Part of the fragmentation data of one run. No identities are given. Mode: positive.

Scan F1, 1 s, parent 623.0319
m/z (Th)  Height
-------------------
289.925   54
331.940   73
351.947   53
393.960   160
413.967   108
415.963   120
455.981   154
457.978   50
475.988   183
477.983   331
540.003   854
541.006   109
558.014   286
623.033   999

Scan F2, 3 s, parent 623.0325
m/z (Th)  Height
-------------------
289.925   55
331.938   84
351.947   57
393.960   155
413.968   103
415.963   107
455.980   165
457.975   49
475.987   175
477.983   329
540.003   814
541.006   89
558.014   324
623.032   999

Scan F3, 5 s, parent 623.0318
m/z (Th)  Height
-------------------
289.925   52
331.938   102
351.946   85
393.960   194
413.968   113
415.964   130
455.980   163
457.975   57
475.988   189
477.983   342
540.002   842
541.006   118
558.014   330
623.032   999

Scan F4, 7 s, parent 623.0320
m/z (Th)  Height
-------------------
289.926   50
331.939   92
351.948   57
353.943   54
393.960   161
413.967   111
415.963   111
455.979   151
475.988   204
477.983   318
540.003   893
541.007   84
558.013   298
623.032   999

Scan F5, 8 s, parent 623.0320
m/z (Th)  Height
-------------------
331.940   92
351.947   62
393.960   177
413.967   100
415.963   114
455.980   134
457.978   42
475.988   162
477.983   323
540.003   834
541.006   94
558.014   282
559.018   44
623.032   999

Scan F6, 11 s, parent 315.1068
m/z (Th)  Height
-------------------
98.930    116
104.990   360
105.995   32
116.945   83
134.959   78
149.025   999
150.030   132
194.973   75
233.048   30
256.946   32
274.957   75
292.971   72

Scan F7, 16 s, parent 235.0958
m/z (Th)  Height
-------------------
82.003    82
83.012    69
92.999    79
98.928    89
110.029   999
111.031   58
116.944   77
132.921   86
150.932   77
154.039   85
162.070   132
166.026   54
217.083   98
235.096   466

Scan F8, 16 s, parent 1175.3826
m/z (Th)  Height
-------------------
145.014   109
163.028   123
289.074   49
325.099   333
326.101   82
327.101   37
487.161   43
488.161   25
677.699   24
851.279   44
937.253   38
1013.319  33
1013.350  47
1175.381  999

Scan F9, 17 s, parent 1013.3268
m/z (Th)  Height
-------------------
145.013   88
147.018   32
163.026   125
164.030   28
214.102   24
325.098   194
326.104   82
487.153   36
488.171   34
596.185   38
678.201   23
687.169   21
848.271   22
1013.329  999

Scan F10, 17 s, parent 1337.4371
m/z (Th)  Height
-------------------
145.013   206
163.028   321
325.098   999
326.102   356
327.098   131
487.161   209
488.158   81
649.215   63
758.235   84
851.278   53
1013.336  69
1014.321  56
1175.378  51
1337.437  817

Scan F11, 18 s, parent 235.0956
m/z (Th)  Height
-------------------
70.013    45
82.004    74
83.012    65
92.998    46
98.930    48
110.029   999
111.031   46
120.999   48
154.039   68
162.070   135
166.029   45
207.098   72
217.083   89
235.096   621

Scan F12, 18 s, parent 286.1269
m/z (Th)  Height
-------------------
70.013    949
83.996    599
84.032    425
100.032   364
110.028   315
115.045   564
116.029   960
127.046   999
129.064   551
155.047   329
158.060   462
175.086   402
181.068   415
227.079   613

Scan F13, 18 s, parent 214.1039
m/z (Th)  Height
-------------------
84.033    131
84.990    251
90.902    110
98.015    321
125.032   518
127.046   390
132.920   876
142.918   118
150.934   999
155.047   803
155.941   190
168.948   200
173.953   164
214.105   101

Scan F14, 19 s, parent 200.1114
m/z (Th)  Height
-------------------
71.899    72
84.033    56
98.931    999
99.010    74
99.935    31
110.029   39
116.945   693
118.979   35
134.959   454
148.927   47
150.933   40
152.973   205

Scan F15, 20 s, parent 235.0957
m/z (Th)  Height
-------------------
70.013    40
82.003    90
83.012    61
92.998    57
98.931    34
110.029   999
111.032   45
120.999   39
154.039   60
162.070   108
166.029   37
207.097   60
217.084   49
235.096   434

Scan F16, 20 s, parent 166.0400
m/z (Th)  Height
-------------------
78.980    36
96.011    35
106.981   105
109.992   49
121.009   49
124.011   564
134.993   73
142.025   40
149.011   999
150.012   59
151.013   36
166.040   470

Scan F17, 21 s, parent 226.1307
m/z (Th)  Height
-------------------
70.013    103
84.033    138
98.014    42
112.034   43
125.031   999
126.036   53
153.034   60
154.039   543
155.044   56
169.066   63
181.104   181
209.102   876
210.105   94
226.130   78

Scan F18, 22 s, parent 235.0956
m/z (Th)  Height
-------------------
70.013    52
82.004    107
83.011    83
92.998    53
110.029   999
111.032   51
120.999   44
149.035   35
154.040   52
162.070   134
166.029   45
207.098   68
217.083   65
235.096   495

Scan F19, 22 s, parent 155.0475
m/z (Th)  Height
-------------------
70.013    611
72.886    80
82.016    343
83.023    63
84.991    144
90.901    89
98.014    63
99.047    103
115.045   74
127.047   322
128.050   57
132.921   46
150.932   44
155.048   999

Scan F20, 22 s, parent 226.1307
m/z (Th)  Height
-------------------
70.012    110
84.032    103
98.014    35
112.033   50
125.032   999
126.036   63
153.032   80
154.039   649
155.044   56
181.102   237
209.102   881
210.103   78
211.115   37
226.131   45

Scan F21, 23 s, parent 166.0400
m/z (Th)  Height
-------------------
93.995    65
106.979   47
109.992   269
121.011   48
123.027   32
124.011   217
128.006   104
134.992   101
149.011   999
150.015   70
153.006   45
166.039   275

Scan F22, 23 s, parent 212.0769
m/z (Th)  Height
-------------------
70.013    50
98.017    42
125.032   999
126.036   68
127.049   45
132.921   33
150.934   56
153.031   112
154.033   30
155.047   67
195.048   199

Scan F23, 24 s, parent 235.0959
m/z (Th)  Height
-------------------
70.012    58
82.003    71
83.012    59
92.999    46
98.931    52
110.029   999
150.933   68
154.039   54
155.047   113
162.070   111
166.027   50
207.098   70
217.083   77
235.096   462

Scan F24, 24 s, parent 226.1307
m/z (Th)  Height
-------------------
70.014    129
84.034    93
99.047    134
112.034   165
125.031   999
127.046   94
138.091   95
154.040   627
156.056   82
181.103   184
183.119   160
209.102   847
210.104   90
211.118   172

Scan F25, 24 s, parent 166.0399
m/z (Th)  Height
-------------------
93.994    192
94.999    41
106.982   65
109.992   298
121.009   64
122.019   51
124.010   269
128.006   188
134.992   94
142.021   55
149.011   999
150.016   117
153.005   97
166.040   552

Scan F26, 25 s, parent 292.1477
m/z (Th)  Height
-------------------
84.033    290
84.992    361
98.931    202
107.006   713
112.034   192
112.992   164
121.024   236
136.038   986
146.025   262
163.053   199
169.066   253
202.095   295
247.123   314
275.120   999

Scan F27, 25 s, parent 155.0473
m/z (Th)  Height
-------------------
70.012    727
72.886    165
82.015    440
83.022    64
84.992    140
90.900    163
97.030    155
98.016    65
99.047    114
115.045   185
127.047   373
132.920   61
150.933   110
155.047   999

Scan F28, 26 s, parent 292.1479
m/z (Th)  Height
-------------------
84.032    345
84.991    210
98.930    254
107.006   756
112.034   194
121.023   126
136.038   999
146.025   340
163.054   127
169.065   258
202.097   265
247.123   341
275.120   960
292.150   155

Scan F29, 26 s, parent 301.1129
m/z (Th)  Height
-------------------
83.011    105
84.033    110
107.008   105
110.029   999
111.030   106
136.038   410
162.986   90
166.029   118
228.089   354
229.092   145
257.049   98
273.117   147
275.065   154
301.112   545

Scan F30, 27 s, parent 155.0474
m/z (Th)  Height
-------------------
70.013    788
72.886    397
82.017    448
83.023    70
84.992    114
90.901    297
97.029    86
99.046    90
108.915   78
115.044   109
127.048   396
132.920   162
150.936   225
155.047   999

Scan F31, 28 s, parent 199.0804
m/z (Th)  Height
-------------------
70.014    371
70.906    111
72.885    92
90.901    110
98.930    999
116.944   498
125.030   60
132.920   589
134.958   360
142.916   91
150.934   688
152.971   179
153.068   534
168.947   141

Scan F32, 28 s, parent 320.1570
m/z (Th)  Height
-------------------
84.992    49
98.015    150
107.007   83
110.029   46
127.046   45
136.038   131
155.048   110
216.076   139
233.105   438
234.107   67
261.102   999
262.107   160
277.056   66
320.156   184

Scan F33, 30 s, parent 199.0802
m/z (Th)  Height
-------------------
70.013    265
70.905    93
72.886    139
90.901    177
98.930    999
116.944   634
125.031   114
132.920   622
134.959   445
142.918   150
150.934   851
152.973   178
153.068   352
155.940   108

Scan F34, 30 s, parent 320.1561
m/z (Th)  Height
-------------------
98.014    92
107.004   158
110.029   77
134.021   78
136.038   153
155.048   118
174.005   76
175.089   69
216.076   132
233.106   478
261.103   999
262.107   118
303.128   109
320.156   281

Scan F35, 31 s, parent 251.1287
m/z (Th)  Height
-------------------
82.003    74
83.012    71
86.049    52
92.998    60
95.014    75
110.029   999
111.032   61
136.024   36
166.029   80
178.104   283
179.107   34
223.130   71
234.100   38
251.129   175

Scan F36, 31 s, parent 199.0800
m/z (Th)  Height
-------------------
72.886    193
98.931    999
109.034   130
116.945   639
121.035   200
132.920   627
133.038   193
134.959   266
135.054   159
150.934   864
152.973   230
153.069   179
163.054   155
173.954   149

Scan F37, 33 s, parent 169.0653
m/z (Th)  Height
-------------------
70.013    999
71.992    285
96.035    294
98.015    280
106.022   62
109.994   75
121.043   56
125.028   56
134.022   64
139.087   47
141.063   61
154.038   69
167.047   119
169.065   632

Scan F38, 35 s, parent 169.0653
m/z (Th)  Height
-------------------
70.013    999
71.993    156
82.015    80
96.035    329
98.016    365
121.047   135
123.027   60
124.036   95
130.025   66
141.063   121
146.936   63
150.027   67
154.038   72
169.064   521

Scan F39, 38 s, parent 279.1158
m/z (Th)  Height
-------------------
70.012    79
98.930    999
107.007   55
110.029   111
116.945   690
120.041   144
132.028   43
134.958   447
148.988   56
152.970   223
158.963   126
176.978   112
194.990   181
219.052   55

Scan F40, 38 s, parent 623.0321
m/z (Th)  Height
-------------------
289.924   56
331.938   92
351.946   75
393.960   200
413.968   122
415.964   127
455.980   173
457.973   60
475.987   187
477.983   359
540.002   875
541.005   94
558.014   317
623.032   999

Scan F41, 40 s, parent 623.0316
m/z (Th)  Height
-------------------
289.925   46
331.939   99
351.947   70
393.960   160
413.968   119
415.963   118
455.981   153
457.976   48
475.988   169
477.983   337
540.002   855
541.004   95
558.014   295
623.032   999

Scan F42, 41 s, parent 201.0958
m/z (Th)  Height
-------------------
71.900    55
86.049    81
98.931    999
99.934    32
116.945   549
118.977   33
126.051   39
134.959   297
150.922   37
152.972   209
176.949   51

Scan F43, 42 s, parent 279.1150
m/z (Th)  Height
-------------------
70.012    232
98.930    999
110.028   62
116.945   803
120.041   101
130.026   78
134.958   318
136.035   85
148.986   66
152.973   217
158.964   107
176.977   209
194.989   160
201.096   67

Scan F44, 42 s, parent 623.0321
m/z (Th)  Height
-------------------
331.940   91
351.946   77
353.942   49
393.959   188
413.967   95
415.964   137
455.981   136
457.977   45
475.987   196
477.983   323
540.003   845
541.004   79
558.015   294
623.032   999

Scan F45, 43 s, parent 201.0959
m/z (Th)  Height
-------------------
86.050    67
98.930    999
116.945   465
134.960   286
152.973   188

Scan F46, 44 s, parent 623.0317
m/z (Th)  Height
-------------------
289.926   52
331.939   92
351.946   67
393.960   153
413.967   131
415.963   124
455.980   144
457.977   44
475.987   189
477.983   371
540.003   862
541.005   92
558.012   293
623.032   999

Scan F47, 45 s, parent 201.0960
m/z (Th)  Height
-------------------
86.048    46
98.930    999
99.934    33
116.945   707
134.959   384
152.973   182
158.936   34

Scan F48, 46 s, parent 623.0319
m/z (Th)  Height
-------------------
289.924   45
331.939   82
351.945   76
393.959   183
413.967   113
415.963   138
455.980   149
457.975   41
475.987   164
477.983   335
540.002   877
541.004   110
558.014   311
623.032   999

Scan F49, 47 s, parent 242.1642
m/z (Th)  Height
-------------------
84.032    395
84.989    198
86.049    216
98.931    462
112.033   368
112.993   294
113.065   520
116.945   501
134.959   272
141.066   999
152.109   411
170.073   195
197.138   570
225.135   797

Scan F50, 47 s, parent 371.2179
m/z (Th)  Height
-------------------
83.994    105
84.031    325
86.048    336
110.028   91
129.027   322
129.064   258
130.048   663
147.077   576
169.100   112
197.101   999
260.176   80
305.081   95
331.103   116
371.217   666

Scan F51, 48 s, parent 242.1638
m/z (Th)  Height
-------------------
84.032    325
84.991    146
86.048    296
98.930    516
112.032   250
112.992   169
113.066   542
116.945   241
134.960   252
141.066   999
152.109   474
197.137   493
225.135   659
242.163   184

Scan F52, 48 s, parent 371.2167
m/z (Th)  Height
-------------------
83.996    119
84.032    414
86.049    281
116.943   69
129.027   309
129.063   272
130.047   574
147.077   586
197.100   999
198.102   69
263.069   106
270.161   89
305.083   120
371.219   539

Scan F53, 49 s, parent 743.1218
m/z (Th)  Height
-------------------
105.027   165
122.056   196
622.029   999
623.033   170

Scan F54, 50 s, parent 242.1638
m/z (Th)  Height
-------------------
84.032    328
84.992    170
86.049    255
98.930    644
112.034   270
113.065   509
116.944   462
134.959   272
141.066   999
152.107   273
152.972   149
170.074   155
197.138   480
225.135   773

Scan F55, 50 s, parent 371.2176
m/z (Th)  Height
-------------------
83.997    151
84.034    309
86.048    334
98.929    202
129.027   262
129.063   166
130.048   543
131.047   112
147.078   454
197.100   999
260.176   107
270.160   79
305.088   148
371.217   609

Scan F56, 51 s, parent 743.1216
m/z (Th)  Height
-------------------
105.026   130
122.056   184
540.004   32
622.029   999
623.032   180
624.037   41

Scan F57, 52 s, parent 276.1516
m/z (Th)  Height
-------------------
84.032    326
91.007    590
98.930    999
112.034   183
112.991   154
116.945   357
120.040   996
134.960   305
136.038   339
150.935   239
175.056   726
186.099   350
231.126   406
259.124   804

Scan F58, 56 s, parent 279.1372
m/z (Th)  Height
-------------------
98.930    966
107.007   215
115.044   125
116.029   152
116.945   999
120.041   108
134.960   287
136.039   516
152.973   268
158.961   247
170.037   110
176.976   401
194.991   419
277.101   212

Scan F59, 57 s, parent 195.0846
m/z (Th)  Height
-------------------
70.013    284
70.906    44
72.886    40
90.901    83
98.015    999
99.019    34
132.921   215
142.917   41
148.936   30
150.934   311
151.086   35
168.948   40
195.086   475

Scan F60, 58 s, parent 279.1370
m/z (Th)  Height
-------------------
86.048    84
98.930    999
107.006   112
116.029   105
116.945   586
120.041   194
134.959   507
136.038   276
152.973   221
158.963   81
170.038   74
176.977   266
194.990   361
277.098   105

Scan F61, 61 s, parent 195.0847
m/z (Th)  Height
-------------------
70.013    233
70.906    82
72.886    109
88.921    64
90.901    85
98.015    999
99.017    58
111.942   35
132.920   342
142.917   87
150.934   478
155.941   50
168.947   53
195.085   385

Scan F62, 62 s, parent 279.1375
m/z (Th)  Height
-------------------
86.049    119
98.930    999
116.945   678
120.043   64
134.959   320
136.030   70
152.973   180
158.963   214
176.955   68
176.977   334
194.985   302
212.986   68
232.116   71
260.123   75

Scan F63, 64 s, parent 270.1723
m/z (Th)  Height
-------------------
86.049    57
98.015    197
98.932    73
113.066   53
116.945   93
134.958   64
136.044   52
138.091   78
141.065   147
148.937   47
169.064   53
183.119   546
211.118   999
270.172   59

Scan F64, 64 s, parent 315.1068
m/z (Th)  Height
-------------------
98.931    161
104.990   382
105.993   40
116.945   103
130.026   94
149.024   999
150.028   129
169.061   41
192.044   39
194.972   42
211.082   33
231.017   35
292.970   71
298.140   44

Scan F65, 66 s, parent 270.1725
m/z (Th)  Height
-------------------
98.015    268
98.930    98
110.030   51
112.992   50
113.064   133
141.065   257
148.978   56
166.091   165
183.120   624
184.122   143
195.086   55
211.118   999
212.122   67
270.171   175

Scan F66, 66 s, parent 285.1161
m/z (Th)  Height
-------------------
70.012    102
82.003    200
83.010    70
93.000    67
110.028   999
120.040   593
130.025   141
141.065   122
166.029   164
187.052   83
212.092   395
213.092   83
257.119   124
285.116   502

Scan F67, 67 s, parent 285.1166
m/z (Th)  Height
-------------------
95.015    63
103.011   68
110.029   999
111.030   46
120.040   383
130.026   59
159.055   51
166.028   63
212.093   293
224.097   42
239.108   42
257.120   128
268.096   79
285.116   348

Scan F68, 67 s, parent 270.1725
m/z (Th)  Height
-------------------
84.032    64
98.015    222
113.064   62
136.026   49
138.090   67
141.065   131
166.089   127
183.119   466
184.119   79
195.085   75
211.118   999
212.122   107
253.141   60
270.172   169

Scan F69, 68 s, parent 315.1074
m/z (Th)  Height
-------------------
98.930    119
104.990   308
105.994   44
116.945   69
130.026   72
144.041   37
149.025   999
150.029   92
158.062   93
194.971   57
257.054   39
261.038   34
274.996   33
292.969   66

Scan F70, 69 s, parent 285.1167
m/z (Th)  Height
-------------------
80.994    49
82.003    169
83.011    68
103.012   43
110.029   999
111.033   87
120.040   381
130.025   99
141.066   39
166.029   71
212.092   241
240.087   61
257.121   53
285.115   235

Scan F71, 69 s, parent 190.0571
m/z (Th)  Height
-------------------
103.012   58
115.013   73
117.027   138
118.024   82
130.027   999
131.031   122
132.041   62
142.029   54
143.036   279
144.044   333
145.047   71
150.936   76
155.027   54
162.021   45

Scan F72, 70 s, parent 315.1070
m/z (Th)  Height
-------------------
98.930    133
104.990   444
116.946   64
130.025   127
144.042   68
149.024   999
150.028   146
150.939   39
152.972   70
158.062   208
172.044   43
183.070   37
185.075   40
292.967   58

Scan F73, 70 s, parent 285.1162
m/z (Th)  Height
-------------------
80.995    59
82.003    103
83.012    70
98.929    66
110.028   999
111.032   82
120.041   442
121.043   66
130.026   71
166.029   111
212.093   334
257.120   128
268.087   120
285.117   346

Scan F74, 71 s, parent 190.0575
m/z (Th)  Height
-------------------
98.931    47
103.009   45
115.011   151
116.019   37
117.024   90
118.026   86
130.026   999
131.032   93
132.043   68
142.027   41
143.036   218
144.045   330
146.024   50
155.028   53

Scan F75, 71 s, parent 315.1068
m/z (Th)  Height
-------------------
98.931    55
104.990   264
105.994   45
110.029   51
116.944   74
130.026   109
134.957   49
149.025   999
150.027   109
158.063   176
168.049   69
194.972   79
212.982   66
292.963   54

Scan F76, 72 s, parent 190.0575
m/z (Th)  Height
-------------------
90.902    31
91.008    48
103.011   48
115.013   88
117.025   83
118.023   33
130.027   999
131.030   77
132.043   51
143.035   130
144.044   352
145.048   42
146.026   31
150.935   30

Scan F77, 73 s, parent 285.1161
m/z (Th)  Height
-------------------
82.005    139
83.012    160
92.998    108
98.931    133
110.029   999
116.944   108
120.041   479
141.065   177
156.042   107
166.030   163
187.063   107
212.090   190
257.116   160
285.119   259

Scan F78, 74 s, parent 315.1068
m/z (Th)  Height
-------------------
91.009    38
98.930    154
104.990   526
105.993   70
116.945   96
130.028   56
134.959   66
149.024   999
150.029   156
152.975   73
158.062   103
176.959   56
194.972   44
292.968   144

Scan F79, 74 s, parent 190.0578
m/z (Th)  Height
-------------------
115.014   71
117.017   133
118.023   89
128.012   55
130.026   999
131.031   117
132.919   45
142.029   44
143.037   206
144.044   570
145.048   44
150.936   42
155.026   43
172.044   64

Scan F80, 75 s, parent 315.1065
m/z (Th)  Height
-------------------
98.929    163
104.990   414
116.943   102
130.026   57
134.958   97
149.025   999
150.029   168
151.029   44
152.975   46
158.062   62
190.935   44
194.969   93
274.953   66
292.969   94

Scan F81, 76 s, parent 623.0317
m/z (Th)  Height
-------------------
289.926   52
331.938   85
351.947   67
393.960   184
413.967   123
415.963   135
455.981   154
457.976   62
475.987   176
477.983   317
540.003   879
541.003   97
558.013   324
623.032   999

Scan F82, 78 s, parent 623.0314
m/z (Th)  Height
-------------------
289.925   54
331.938   78
351.947   77
393.959   195
413.967   133
415.962   116
455.980   153
457.977   51
475.986   224
477.983   354
540.002   854
541.005   110
558.014   341
623.032   999

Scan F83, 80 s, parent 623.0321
m/z (Th)  Height
-------------------
289.926   58
331.939   79
351.947   82
353.942   48
393.960   172
413.968   142
415.964   137
455.979   176
475.987   197
477.983   348
540.003   935
541.005   98
558.014   358
623.032   999

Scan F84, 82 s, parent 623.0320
m/z (Th)  Height
-------------------
289.925   56
331.939   88
351.947   72
393.961   158
413.966   123
415.963   112
455.982   155
457.975   50
475.987   171
477.983   324
540.003   839
541.005   92
558.014   298
623.032   999

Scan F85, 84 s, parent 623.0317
m/z (Th)  Height
-------------------
289.924   47
331.939   92
351.946   65
393.960   158
413.967   105
415.963   138
455.982   150
457.978   61
475.988   165
477.983   352
540.003   857
541.005   96
558.014   324
623.032   999

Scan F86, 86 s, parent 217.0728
m/z (Th)  Height
-------------------
72.886    62
90.902    130
98.930    847
116.945   459
132.920   528
134.959   357
142.917   128
143.037   83
144.045   999
145.048   79
150.934   677
152.973   127
155.941   69
168.947   110

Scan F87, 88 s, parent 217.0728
m/z (Th)  Height
-------------------
72.887    60
90.901    166
98.930    890
116.945   597
132.920   512
134.959   267
142.918   84
143.037   116
144.045   999
145.048   94
150.934   663
152.973   164
155.941   61
168.945   95

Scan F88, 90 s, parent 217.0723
m/z (Th)  Height
-------------------
90.902    144
98.930    999
108.914   80
116.945   567
132.920   749
134.959   318
142.917   132
143.038   85
144.045   957
150.934   913
152.973   187
155.939   102
168.947   112
173.954   86

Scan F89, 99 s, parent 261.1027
m/z (Th)  Height
-------------------
70.013    55
98.930    999
107.006   400
116.945   469
134.959   415
136.038   150
139.966   43
152.973   176
154.040   141
155.045   69
176.975   41
194.990   69
200.952   45
233.103   41

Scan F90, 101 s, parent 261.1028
m/z (Th)  Height
-------------------
98.930    999
107.006   382
113.029   87
116.945   803
134.959   554
136.038   193
147.012   57
152.972   172
154.037   80
155.048   100
176.977   119
194.989   75
197.100   54
200.954   52

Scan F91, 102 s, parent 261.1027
m/z (Th)  Height
-------------------
98.931    999
99.933    50
107.006   416
113.030   51
116.944   653
119.007   53
134.959   315
136.039   198
152.972   229
154.040   135
155.048   105
158.964   50
176.978   45
194.986   68

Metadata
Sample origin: Photobacterium galatheae
Mass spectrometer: impact HD
Study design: Four DSMZ bacterial strains were cultured in four DSMZ media at two temperatures and extracted with methanol or water by C18 SPE. The exometabolome was profiled by LC-MS/MS to validate the predicted ngercheumicin nonribosomal peptide cluster of Photobacterium galatheae.
This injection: extract: methanol; setting: growth temperature 28 C; medium: DSMZ medium 830; strain: DSM 100496
Title: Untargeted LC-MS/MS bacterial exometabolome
